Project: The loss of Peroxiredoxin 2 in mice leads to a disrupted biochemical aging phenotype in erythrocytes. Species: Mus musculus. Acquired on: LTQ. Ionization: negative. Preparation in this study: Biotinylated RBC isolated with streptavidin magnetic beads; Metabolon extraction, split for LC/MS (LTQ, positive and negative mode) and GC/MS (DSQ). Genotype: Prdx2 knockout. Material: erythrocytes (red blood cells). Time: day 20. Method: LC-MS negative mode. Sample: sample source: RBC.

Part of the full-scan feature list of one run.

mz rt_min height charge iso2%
265.0 0.55 3.8e5 1 -
132.1 0.55 7.3e4 - -
530.8 0.55 4.2e4 1 4
339.0 0.56 5.2e4 1 -
185.0 0.57 1.4e5 1 -
450.8 0.57 2.6e4 - -
370.9 0.57 1.7e4 1 -
167.1 0.58 2.6e4 - -
362.8 0.59 3.7e4 - -
380.7 0.59 3.3e4 - -
283.0 0.59 3.2e4 - -
171.1 0.60 2.4e4 1 -
106.4 0.60 2.2e4 - -
478.5 0.60 1.6e4 - -
195.0 0.61 4.2e5 - -
292.9 0.61 2.4e5 1 2
390.6 0.61 2.2e5 - -
143.0 0.61 2.0e5 1 -
488.5 0.61 1.4e5 - -
586.4 0.61 8.6e4 - -
169.0 0.61 7.0e4 1 -
364.7 0.61 4.0e4 - -
267.0 0.61 2.7e4 - -
130.1 0.61 2.4e4 - -
382.8 0.61 2.3e4 - -
560.5 0.61 2.1e4 - -
284.9 0.61 2.0e4 1 -
229.0 0.61 1.6e4 - -
684.2 0.61 2.2e4 - -
506.0 0.61 1.6e4 1 -
565.2 0.63 2.2e4 - -
806.7 0.63 2.0e4 - -
611.2 0.64 7.5e4 - -
708.8 0.64 5.4e4 1 15
207.0 0.64 2.6e4 - -
133.0 0.64 3.3e5 1 -
515.5 0.65 3.8e4 - -
197.1 0.65 2.5e4 - -
195.8 0.66 8.6e4 - -
462.4 0.66 7.4e4 1 -
193.8 0.66 7.0e4 - -
515.1 0.66 5.4e4 - -
464.5 0.66 4.9e4 - -
197.9 0.66 4.1e4 - -
460.5 0.66 4.1e4 - -
513.4 0.66 3.2e4 - -
141.0 0.66 3.0e4 - -
461.4 0.66 2.9e4 - -
512.6 0.66 2.5e4 - -
330.2 0.66 2.2e4 - -
328.2 0.66 2.2e4 - -
354.5 0.66 1.7e4 - -
458.2 0.66 1.7e4 - -
99.2 0.66 2.0e5 - -
517.5 0.66 3.7e4 - -
465.7 0.66 3.2e4 - -
214.9 0.67 9.0e4 - -
396.6 0.67 7.3e4 - -
394.7 0.67 4.7e4 1 -
109.0 0.67 3.5e4 - -
200.9 0.67 3.5e4 - -
111.1 0.67 3.2e4 - -
284.8 0.67 3.1e4 - -
414.7 0.67 2.8e4 - -
155.0 0.67 2.8e4 - -
209.0 0.67 1.7e4 - -
336.7 0.67 1.7e4 - -
159.1 0.67 1.6e4 - -
119.0 0.68 1.6e5 - -
202.9 0.68 6.6e4 - -
121.1 0.68 5.9e4 - -
398.6 0.68 3.9e4 - -
302.8 0.68 3.7e4 - -
518.3 0.68 3.6e4 - -
324.6 0.68 3.4e4 - -
557.7 0.68 3.2e4 - -
602.3 0.68 3.2e4 - -
516.7 0.68 3.2e4 - -
506.6 0.68 3.0e4 - -
137.0 0.68 2.9e4 - -
428.7 0.68 2.8e4 - -
649.3 0.68 2.7e4 - -
400.6 0.68 2.7e4 1 -
416.8 0.68 2.6e4 - -
601.2 0.68 2.6e4 - -
646.2 0.68 2.6e4 - -
570.5 0.68 2.4e4 - -
435.7 0.68 2.3e4 - -
176.9 0.68 2.3e4 - -
584.5 0.68 2.3e4 - -
386.5 0.68 2.3e4 - -
482.0 0.68 2.2e4 - -
312.9 0.68 2.2e4 - -
572.7 0.68 2.2e4 - -
240.9 0.68 2.2e4 - -
402.6 0.68 2.1e4 - -
544.6 0.68 2.1e4 - -
225.0 0.68 2.0e4 - -
580.6 0.68 2.0e4 - -
524.5 0.68 1.9e4 - -
